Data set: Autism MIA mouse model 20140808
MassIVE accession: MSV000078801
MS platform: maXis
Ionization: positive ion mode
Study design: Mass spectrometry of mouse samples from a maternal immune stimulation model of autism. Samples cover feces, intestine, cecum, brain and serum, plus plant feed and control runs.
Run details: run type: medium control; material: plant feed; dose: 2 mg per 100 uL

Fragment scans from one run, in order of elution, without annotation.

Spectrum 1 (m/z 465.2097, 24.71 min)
203.926 32
263.888 33
335.768 33
383.162 54
401.168 49
406.172 33
414.151 32
415.371 36
418.140 35
419.177 91
420.174 36
424.150 33
424.179 36
437.178 56
442.193 100
443.484 41
448.508 34
465.215 35

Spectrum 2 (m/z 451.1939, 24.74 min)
335.003 30
340.035 31
344.089 40
353.842 30
364.008 30
382.866 29
383.173 31
387.154 37
403.205 31
405.162 100
406.168 34
410.175 41
423.178 44
424.165 33
426.134 46
428.178 67
430.228 30
435.342 34

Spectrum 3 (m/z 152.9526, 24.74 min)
103.016 39
112.012 15
116.932 100
125.001 36
134.943 60
139.032 37
144.060 42
152.953 35

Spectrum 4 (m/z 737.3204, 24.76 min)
172.017 45
247.176 44
266.161 42
342.312 39
359.238 50
379.097 40
481.106 41
481.398 38
488.805 44
554.834 50
563.267 46
569.979 39
574.261 38
596.968 54
597.221 43
673.671 47
705.054 41
737.323 100

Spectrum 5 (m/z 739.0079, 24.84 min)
137.060 33
341.302 35
482.354 40
579.142 45
603.879 42
605.400 38
631.640 49
636.739 34
639.309 36
653.063 39
679.190 36
683.240 45
700.746 35
713.311 34
720.196 36
727.173 50
736.332 36
737.317 100

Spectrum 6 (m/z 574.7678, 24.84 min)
107.091 12
123.117 12
127.038 14
135.114 12
149.132 13
261.029 32
279.037 28
335.040 12
377.047 11
425.099 13
443.200 13
481.087 51
541.108 14
554.259 31
554.755 17
563.259 100
563.766 62
564.261 21

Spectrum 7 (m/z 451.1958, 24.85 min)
173.025 40
293.015 50
320.397 38
324.225 47
351.127 45
356.871 48
365.143 42
369.133 42
370.901 40
384.161 39
387.155 83
405.156 94
410.160 51
422.961 46
426.223 91
428.175 100
430.174 69
446.188 52

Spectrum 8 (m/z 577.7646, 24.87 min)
237.164 9
261.030 10
369.336 10
398.076 10
436.700 10
481.087 31
483.099 10
491.232 20
500.201 9
554.261 15
554.743 11
557.124 10
563.259 100
563.322 9
563.765 63
564.259 33
564.766 17
565.767 13

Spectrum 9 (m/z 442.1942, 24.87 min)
155.082 54
273.013 53
316.985 57
322.823 54
334.996 72
339.852 54
344.923 53
353.016 57
378.288 53
385.666 61
394.153 56
395.169 62
397.846 60
398.994 100
419.177 88
419.207 78
422.823 55
437.192 57

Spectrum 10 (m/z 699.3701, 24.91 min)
173.075 44
293.175 57
328.296 59
341.296 63
357.195 42
436.044 54
439.345 100
439.699 42
440.351 83
441.355 41
521.956 40
563.257 39
589.040 38
616.723 38
648.026 52
655.760 53
679.733 52
681.328 41

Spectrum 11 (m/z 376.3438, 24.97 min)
114.953 26
210.958 21
237.085 21
272.888 30
273.753 26
291.856 22
295.903 23
321.891 24
323.277 24
328.319 32
329.887 28
339.097 21
342.887 27
345.223 21
351.060 22
352.082 23
374.159 22
376.341 100

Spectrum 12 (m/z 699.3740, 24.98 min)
186.083 28
347.154 26
347.799 29
371.157 49
395.324 24
439.344 100
440.344 45
441.318 33
479.802 26
517.196 35
601.623 28
634.147 34
643.744 38
650.748 26
656.280 26
662.715 30
663.053 24
683.276 32

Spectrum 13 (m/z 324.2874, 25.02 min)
145.120 31
197.926 45
215.883 33
216.934 44
234.903 35
251.921 40
271.927 29
274.919 40
278.067 37
284.026 34
285.276 100
290.897 77
298.918 44
299.909 53
302.266 33
303.893 31
305.136 41
324.284 59

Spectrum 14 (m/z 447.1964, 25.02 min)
277.010 35
297.835 31
308.882 30
318.875 29
365.143 36
369.139 67
383.161 34
400.488 29
401.168 37
405.164 100
407.006 29
419.172 70
420.185 63
421.682 42
429.144 30
437.192 41
441.174 29
442.192 58

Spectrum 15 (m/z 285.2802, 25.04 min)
121.098 50
128.061 60
135.111 50
136.927 87
198.890 55
206.896 69
208.878 50
233.898 64
234.906 51
234.947 47
237.998 57
240.919 48
242.905 51
245.933 50
251.906 57
261.931 53
269.920 100
270.011 49

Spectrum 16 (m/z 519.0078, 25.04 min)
164.926 32
304.275 32
345.803 28
383.178 32
388.836 29
447.494 30
447.839 35
460.150 30
470.951 42
480.491 28
488.184 32
489.492 28
494.778 28
498.495 92
498.987 31
503.134 32
507.494 100
512.074 30

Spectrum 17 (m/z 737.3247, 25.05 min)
137.127 33
172.161 33
179.940 28
280.980 32
308.998 30
341.309 28
397.025 29
455.095 32
546.205 29
556.761 28
624.755 28
642.715 34
650.154 31
654.716 36
712.791 28
723.001 32
735.325 29
737.320 100

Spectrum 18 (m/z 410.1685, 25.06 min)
123.098 50
243.140 50
244.949 45
289.962 53
300.846 50
311.134 60
341.250 73
363.875 50
364.858 46
366.090 46
371.159 100
376.013 52
377.890 50
379.023 47
386.022 48
387.845 51
389.731 57
389.880 62

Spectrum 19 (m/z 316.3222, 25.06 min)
101.949 10
106.083 8
159.076 9
180.947 9
194.905 8
239.147 9
251.895 8
260.908 10
260.931 9
263.911 8
268.933 10
269.765 9
290.773 9
295.935 9
296.297 12
299.902 9
314.306 30
316.321 100

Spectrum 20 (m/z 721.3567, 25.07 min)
140.983 50
283.012 100
430.847 47
461.329 54
462.328 57
463.293 47
463.359 48
514.092 50
537.473 51
579.745 50
584.155 62
620.983 53
639.100 49
643.714 47
705.413 48
708.713 54
719.055 54
721.351 68

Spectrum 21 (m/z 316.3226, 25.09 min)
100.074 18
200.951 16
216.190 16
230.171 16
232.962 26
236.014 19
250.194 17
258.908 20
262.878 23
270.282 17
279.888 17
296.297 100
298.309 18
300.243 18
309.893 17
311.130 19
314.303 39
316.320 88

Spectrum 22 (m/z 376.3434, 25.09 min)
99.044 15
127.149 14
279.163 16
284.290 25
308.913 16
320.889 14
322.033 15
326.841 15
328.382 17
331.221 14
335.166 25
339.294 16
352.892 15
354.886 17
354.920 15
360.344 16
361.855 20
376.340 100

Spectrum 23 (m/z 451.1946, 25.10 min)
165.071 45
286.282 40
298.089 37
300.912 37
341.364 37
365.132 47
369.150 100
390.355 48
403.175 48
405.162 78
407.992 44
415.002 45
423.170 58
426.515 40
428.258 44
432.479 38
434.053 59
446.189 52

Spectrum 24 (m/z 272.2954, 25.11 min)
111.084 9
179.063 11
187.883 9
216.943 9
221.924 9
224.888 10
225.885 12
232.925 14
234.955 9
238.148 8
245.924 8
251.914 10
253.087 11
257.972 8
259.070 12
263.898 8
270.318 12
272.293 100

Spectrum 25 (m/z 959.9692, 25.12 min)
477.230 24
639.894 26
642.452 19
692.681 27
706.327 21
737.313 19
739.334 14
744.714 22
811.469 18
821.033 17
840.985 14
873.707 27
877.209 21
891.885 18
898.574 16
957.386 15
958.008 19
959.958 100

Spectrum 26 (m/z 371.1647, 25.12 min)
80.030 18
136.939 14
272.290 26
287.074 15
294.931 15
315.891 17
316.042 17
316.985 14
317.123 19
321.284 19
321.837 17
324.880 21
328.201 16
346.876 14
355.042 19
360.370 17
369.352 22
371.162 100

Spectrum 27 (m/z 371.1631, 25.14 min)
161.130 25
194.908 22
217.001 23
239.236 28
245.974 25
273.009 22
290.891 29
300.781 30
308.910 27
319.042 26
322.362 24
325.218 27
328.206 25
331.894 23
335.002 27
354.890 40
355.030 25
371.160 100

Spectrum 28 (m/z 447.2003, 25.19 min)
343.875 41
351.123 42
367.092 38
383.154 80
387.151 80
401.168 86
406.024 62
406.192 39
410.755 47
419.177 42
425.333 37
426.511 36
428.176 36
431.843 38
434.322 37
435.861 36
437.186 63
442.197 100

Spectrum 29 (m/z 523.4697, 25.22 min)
105.067 31
310.923 40
318.872 26
322.880 34
388.801 29
396.157 26
402.712 27
453.815 43
454.493 28
474.987 26
475.117 35
475.767 31
478.209 43
480.486 34
498.489 51
507.493 100
508.009 29
509.997 30

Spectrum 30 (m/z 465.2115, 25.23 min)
183.980 17
264.920 18
311.875 17
330.085 18
365.145 26
389.845 18
395.825 17
401.171 45
402.172 26
408.939 17
419.175 100
420.176 21
426.108 17
437.191 44
438.192 20
443.204 32
456.076 19
459.335 20
